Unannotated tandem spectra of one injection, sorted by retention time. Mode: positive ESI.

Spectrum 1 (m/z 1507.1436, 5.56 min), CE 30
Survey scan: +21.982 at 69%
strong (>30%): 184.0733
medium (5-30%): 185.0768 787.6057 86.0965 788.6148 789.6059 186.0785 124.9997
weak (<5%): 786.5989 304.2008

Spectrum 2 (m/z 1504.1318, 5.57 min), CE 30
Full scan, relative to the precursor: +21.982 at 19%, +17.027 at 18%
strong (>30%): 184.0733
medium (5-30%): 786.6007 86.0964
weak (<5%): 124.9999 718.5748

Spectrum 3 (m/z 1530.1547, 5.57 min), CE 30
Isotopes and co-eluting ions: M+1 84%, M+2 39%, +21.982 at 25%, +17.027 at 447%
strong (>30%): 184.0734
medium (5-30%): 86.0964 812.6304
weak (<5%): 125.0001 207.9985 718.5717 786.5912 304.2034

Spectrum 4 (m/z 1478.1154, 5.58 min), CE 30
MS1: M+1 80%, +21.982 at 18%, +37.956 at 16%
strong (>30%): 184.0734
medium (5-30%): 760.5861 86.0964
weak (<5%): 124.9998 718.5718

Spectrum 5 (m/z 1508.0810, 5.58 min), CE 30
strong (>30%): 577.5183 184.0735
medium (5-30%): 790.5362 740.5198 649.5167 164.0082 120.9662 81.0700 95.0857 185.0770

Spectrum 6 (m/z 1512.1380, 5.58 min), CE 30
strong (>30%): 184.0734
medium (5-30%): 604.5396 603.5377 627.5305 86.0965 628.5418 185.0769 304.2118
weak (<5%): 95.0856 124.9998

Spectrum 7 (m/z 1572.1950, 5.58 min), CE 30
strong (>30%): 184.0733
medium (5-30%): 786.6007 86.0965 124.9999 1572.1959

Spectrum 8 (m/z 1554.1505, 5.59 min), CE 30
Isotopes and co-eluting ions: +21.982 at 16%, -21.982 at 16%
strong (>30%): 184.0734
medium (5-30%): 786.6013 86.0965
weak (<5%): 124.9998

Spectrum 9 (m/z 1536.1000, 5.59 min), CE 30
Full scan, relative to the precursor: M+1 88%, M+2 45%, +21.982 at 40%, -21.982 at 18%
strong (>30%): 627.5345
medium (5-30%): 341.3049 184.0733 95.0856 91.0541 81.0699 119.0855
weak (<5%): 71.0856 109.1012 768.5568

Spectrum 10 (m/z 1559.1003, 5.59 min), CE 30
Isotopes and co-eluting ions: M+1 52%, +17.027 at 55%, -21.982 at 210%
strong (>30%): 628.5387 627.5344 184.0734 791.5359 790.5367 341.3052 650.5184 164.0083 120.9660 649.5204

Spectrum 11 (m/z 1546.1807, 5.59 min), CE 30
strong (>30%): 184.0734
medium (5-30%): 86.0965 786.6014 760.5846 1546.1770 124.9999
weak (<5%): 304.2151

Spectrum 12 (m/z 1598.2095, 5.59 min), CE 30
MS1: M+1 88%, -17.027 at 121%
strong (>30%): 184.0734
medium (5-30%): 812.6163 786.5984 86.0964 1598.1979 125.0000
weak (<5%): 304.2124

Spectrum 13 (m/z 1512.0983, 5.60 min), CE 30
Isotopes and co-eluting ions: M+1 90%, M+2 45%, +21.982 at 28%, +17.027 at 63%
strong (>30%): 603.5347 627.5343 184.0734
medium (5-30%): 341.3051 95.0855 81.0699 109.1012 83.0856 97.1014 91.0543

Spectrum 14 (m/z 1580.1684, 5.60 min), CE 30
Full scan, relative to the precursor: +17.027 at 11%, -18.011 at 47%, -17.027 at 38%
strong (>30%): 184.0734
medium (5-30%): 86.0965 812.6120 125.0000
weak (<5%): 794.5978

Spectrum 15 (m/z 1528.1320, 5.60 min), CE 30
strong (>30%): 184.0734 760.5853
medium (5-30%): 86.0965
weak (<5%): 124.9999 304.2206

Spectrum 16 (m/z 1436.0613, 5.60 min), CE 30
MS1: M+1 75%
strong (>30%): 184.0734 577.5181
medium (5-30%): 718.5708 86.0966
weak (<5%): 95.0857 304.2289 304.1892 712.6040

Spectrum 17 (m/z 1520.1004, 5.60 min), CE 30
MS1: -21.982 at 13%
strong (>30%): 627.5337 184.0733 363.2891 341.3047
medium (5-30%): 95.0854 390.2766 81.0699 91.0542 109.1012 79.0542

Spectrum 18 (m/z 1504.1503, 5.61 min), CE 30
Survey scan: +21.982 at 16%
strong (>30%): 184.0734
medium (5-30%): 786.6011 86.0965 718.5753 1504.1708 760.5861
weak (<5%): 124.9997 304.2147

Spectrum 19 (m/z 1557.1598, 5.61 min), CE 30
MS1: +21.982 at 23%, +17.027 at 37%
strong (>30%): 184.0734
medium (5-30%): 185.0771 86.0964 787.6040 788.6190
weak (<5%): 124.9998 304.2009 813.6113 786.5927

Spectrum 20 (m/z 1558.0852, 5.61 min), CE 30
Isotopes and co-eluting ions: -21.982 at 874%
strong (>30%): 790.5363 627.5349 649.5165 184.0734
medium (5-30%): 164.0086 120.9661 341.3044 747.4957 185.0770 95.0854

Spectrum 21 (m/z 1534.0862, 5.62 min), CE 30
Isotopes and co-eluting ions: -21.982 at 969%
strong (>30%): 790.5344 603.5347 184.0734 766.5350 164.0083 120.9662 649.5154
medium (5-30%): 625.5163 747.4904 577.5190

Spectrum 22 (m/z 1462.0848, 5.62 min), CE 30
strong (>30%): 184.0734 603.5350 577.5190
medium (5-30%): 718.5723 86.0964
weak (<5%): 304.2276 95.0855 125.0004 81.0698 121.1012

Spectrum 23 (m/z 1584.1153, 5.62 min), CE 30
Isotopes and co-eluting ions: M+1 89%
strong (>30%): 627.5350 184.0734 341.3053
medium (5-30%): 304.1982 790.5312 816.5489 120.9659 653.5473 675.5317 164.0079

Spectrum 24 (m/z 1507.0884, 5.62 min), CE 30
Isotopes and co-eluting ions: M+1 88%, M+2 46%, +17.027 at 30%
strong (>30%): 184.0733 627.5342 628.5383
medium (5-30%): 361.2742 304.2114 378.2747 185.0764 341.3049 86.0966 362.2740

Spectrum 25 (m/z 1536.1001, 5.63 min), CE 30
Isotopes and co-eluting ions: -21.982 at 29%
strong (>30%): 627.5344
medium (5-30%): 341.3052 95.0855 91.0543 81.0699 119.0855
weak (<5%): 768.5510 203.1793 71.0856 109.1013

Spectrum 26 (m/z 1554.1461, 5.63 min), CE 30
strong (>30%): 184.0734
medium (5-30%): 786.6005 86.0964
weak (<5%): 125.0001

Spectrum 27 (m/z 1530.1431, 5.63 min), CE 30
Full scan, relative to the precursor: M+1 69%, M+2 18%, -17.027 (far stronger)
strong (>30%): 184.0734
medium (5-30%): 786.5989 86.0965
weak (<5%): 124.9998 304.2106 185.0763

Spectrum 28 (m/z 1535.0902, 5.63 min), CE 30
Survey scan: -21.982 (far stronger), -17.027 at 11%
strong (>30%): 791.5360 164.0087 790.5365 603.5319 184.0732 120.9664 604.5391 767.5380 766.5365 650.5213

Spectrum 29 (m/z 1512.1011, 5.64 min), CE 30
strong (>30%): 603.5345 627.5344
medium (5-30%): 341.3050 184.0735 95.0856 81.0699 109.1013 744.5859 265.2533 83.0856

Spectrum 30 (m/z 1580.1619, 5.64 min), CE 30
strong (>30%): 184.0733
medium (5-30%): 812.6134 86.0964 812.4873
weak (<5%): 786.5952 124.9997 304.2241

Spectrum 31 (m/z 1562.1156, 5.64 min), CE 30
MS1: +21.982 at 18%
strong (>30%): 653.5505 627.5343
medium (5-30%): 184.0734 341.3051 95.0856 81.0699 91.0542 119.0856 93.0700 109.1012

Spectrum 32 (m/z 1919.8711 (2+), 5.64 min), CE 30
strong (>30%): 627.5350 790.5349 184.0735 603.5295 164.0082 791.5412 649.5170 341.3058
medium (5-30%): 628.5370 768.5602

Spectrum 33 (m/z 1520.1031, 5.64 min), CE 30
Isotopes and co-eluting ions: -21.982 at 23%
strong (>30%): 627.5347 184.0733 363.2899
medium (5-30%): 341.3057 95.0855 81.0699 390.2769 109.1012 93.0700 304.1901

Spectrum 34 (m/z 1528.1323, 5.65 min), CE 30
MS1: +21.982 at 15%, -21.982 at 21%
strong (>30%): 184.0734 760.5842
medium (5-30%): 86.0965
weak (<5%): 124.9999 304.2270

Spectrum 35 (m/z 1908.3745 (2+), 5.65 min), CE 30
strong (>30%): 184.0734 603.5356 627.5325 790.5358 164.0085 766.5352
medium (5-30%): 791.5253 120.9667 628.5404 768.5513

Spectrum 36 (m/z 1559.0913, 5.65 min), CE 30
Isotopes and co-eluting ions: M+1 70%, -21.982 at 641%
strong (>30%): 790.5357 791.5396 184.0736 627.5347 120.9662 628.5378 164.0079 650.5233 649.5134
medium (5-30%): 341.3062

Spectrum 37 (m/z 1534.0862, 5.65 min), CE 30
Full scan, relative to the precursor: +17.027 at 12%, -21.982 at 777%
strong (>30%): 790.5352 766.5429 603.5341 184.0736 164.0082 649.5167 120.9661
medium (5-30%): 625.5159 747.4969 707.4915

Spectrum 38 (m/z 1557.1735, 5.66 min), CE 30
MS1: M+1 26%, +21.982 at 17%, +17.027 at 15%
strong (>30%): 184.0734
medium (5-30%): 86.0965 185.0768 124.9995
weak (<5%): 813.6127 1557.1786 304.2116 812.6113 744.5989

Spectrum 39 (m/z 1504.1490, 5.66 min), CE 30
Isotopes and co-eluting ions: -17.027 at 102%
strong (>30%): 184.0735
medium (5-30%): 86.0963 760.5881 761.5859 185.0770
weak (<5%): 125.0001 745.5917 304.2151 744.5941

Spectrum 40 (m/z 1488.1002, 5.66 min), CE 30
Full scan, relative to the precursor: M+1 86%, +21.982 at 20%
strong (>30%): 184.0734 603.5345
medium (5-30%): 744.5901 86.0965
weak (<5%): 124.9999 95.0855 81.0700 720.5884 83.0856 265.2527

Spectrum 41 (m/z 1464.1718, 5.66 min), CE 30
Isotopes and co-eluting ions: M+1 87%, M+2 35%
strong (>30%): 184.0734
medium (5-30%): 720.5898 86.0965
weak (<5%): 744.5900 124.9999 1464.1812 304.2130

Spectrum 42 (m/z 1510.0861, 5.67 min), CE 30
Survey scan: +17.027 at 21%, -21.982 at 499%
strong (>30%): 766.5523 164.0085
medium (5-30%): 184.0737 146.9819 120.9659 742.5684 707.4921 86.0966 625.5151 603.5337

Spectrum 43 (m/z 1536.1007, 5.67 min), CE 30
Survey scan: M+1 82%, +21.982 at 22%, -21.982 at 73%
strong (>30%): 627.5348
medium (5-30%): 341.3051 184.0734 768.5568 164.0081 95.0854 767.5493 304.2015 791.5311 86.0964

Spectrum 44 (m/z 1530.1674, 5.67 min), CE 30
strong (>30%): 184.0734
medium (5-30%): 86.0965 786.6019 744.5916 125.0000
weak (<5%): 1530.1768

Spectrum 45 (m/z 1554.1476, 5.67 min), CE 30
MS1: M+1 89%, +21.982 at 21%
strong (>30%): 184.0733
medium (5-30%): 86.0963 786.6002 304.2253
weak (<5%): 146.9812 710.9567 1099.4928 124.9988 609.5241 208.0112

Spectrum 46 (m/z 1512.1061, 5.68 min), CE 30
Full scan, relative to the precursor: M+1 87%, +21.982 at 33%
strong (>30%): 184.0735 603.5343 627.5335
medium (5-30%): 744.5907 86.0967 341.3047 95.0856 768.5615 81.0700 767.5502

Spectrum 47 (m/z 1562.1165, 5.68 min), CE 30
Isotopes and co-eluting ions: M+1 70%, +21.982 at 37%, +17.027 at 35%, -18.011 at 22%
strong (>30%): 184.0736
medium (5-30%): 627.5369 653.5529 146.9819 304.2223 86.0965 794.5953 712.3625 604.5339 759.5322

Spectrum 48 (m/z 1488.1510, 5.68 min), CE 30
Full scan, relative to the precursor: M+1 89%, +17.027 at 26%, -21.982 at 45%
strong (>30%): 184.0733
medium (5-30%): 744.5893 603.5345 86.0965
weak (<5%): 124.9999 1488.1708

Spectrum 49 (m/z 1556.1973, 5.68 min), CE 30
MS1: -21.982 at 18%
strong (>30%): 184.0733
medium (5-30%): 812.6190 86.0964 744.5903 1556.2000
weak (<5%): 124.9998

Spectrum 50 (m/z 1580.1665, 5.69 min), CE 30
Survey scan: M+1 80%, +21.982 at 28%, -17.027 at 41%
strong (>30%): 184.0733
medium (5-30%): 86.0964 304.2117 146.9821 812.6143
weak (<5%): 124.9999 836.6105 786.5994 104.1061 712.6272

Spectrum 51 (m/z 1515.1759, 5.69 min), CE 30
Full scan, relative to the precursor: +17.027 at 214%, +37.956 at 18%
strong (>30%): 184.0734
medium (5-30%): 86.0965 185.0775 124.9998
weak (<5%): 720.5931 771.6044 770.6042 304.2171 744.5875 721.5909

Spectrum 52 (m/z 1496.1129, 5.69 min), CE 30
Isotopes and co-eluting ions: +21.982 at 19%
strong (>30%): 184.0734
medium (5-30%): 603.5350 744.5883 389.3046 86.0964
weak (<5%): 124.9998 81.0699 364.2610 304.1896 95.0856

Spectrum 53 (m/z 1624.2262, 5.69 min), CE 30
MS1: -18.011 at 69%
strong (>30%): 184.0733
medium (5-30%): 812.6180 86.0965 124.9998
weak (<5%): 1624.2474 104.1069

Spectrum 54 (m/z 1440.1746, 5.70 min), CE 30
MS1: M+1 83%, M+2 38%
strong (>30%): 184.0734
medium (5-30%): 720.5892 1440.1713 86.0966
weak (<5%): 124.9997 304.2248

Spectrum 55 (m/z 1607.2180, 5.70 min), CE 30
strong (>30%): 184.0734
medium (5-30%): 86.0966 812.6152 795.6091 813.6246 794.6112 185.0770 1607.2058 125.0000
weak (<5%): 304.1957

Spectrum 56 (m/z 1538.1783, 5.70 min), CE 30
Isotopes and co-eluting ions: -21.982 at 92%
strong (>30%): 184.0734
medium (5-30%): 794.6059 86.0965 744.5919 125.0000
weak (<5%): 812.6161

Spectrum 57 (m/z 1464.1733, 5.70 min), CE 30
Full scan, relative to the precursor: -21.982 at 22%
strong (>30%): 184.0734
medium (5-30%): 720.5894 86.0965 744.5884 1464.1770
weak (<5%): 124.9998

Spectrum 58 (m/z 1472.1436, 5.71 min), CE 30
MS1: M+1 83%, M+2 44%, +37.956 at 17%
strong (>30%): 184.0733
medium (5-30%): 720.5896 86.0965
weak (<5%): 604.5347 304.1939 304.2341 603.5354

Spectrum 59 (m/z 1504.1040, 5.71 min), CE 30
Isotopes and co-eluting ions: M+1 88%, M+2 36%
strong (>30%): 389.3052 184.0734 364.2608
medium (5-30%): 611.5367 95.0854 81.0699 79.0543 266.2843 121.1009 304.2207

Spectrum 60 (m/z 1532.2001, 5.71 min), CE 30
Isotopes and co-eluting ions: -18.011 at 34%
strong (>30%): 184.0733
medium (5-30%): 86.0964 720.5900 812.6156 124.9998
weak (<5%): 1532.2025

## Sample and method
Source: Homo sapiens
Instrument: Thermo Q Exactive HF hybrid Orbitrap
Study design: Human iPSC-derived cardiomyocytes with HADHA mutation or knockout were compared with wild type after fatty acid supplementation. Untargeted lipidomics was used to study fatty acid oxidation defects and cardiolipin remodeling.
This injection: treatment: fatty acid supplementation; genotype: HADHA mutant; method: reversed phase C18, positive mode; mass range: highmz; material: iPSC-derived cardiomyocytes; time: 6 days
Project: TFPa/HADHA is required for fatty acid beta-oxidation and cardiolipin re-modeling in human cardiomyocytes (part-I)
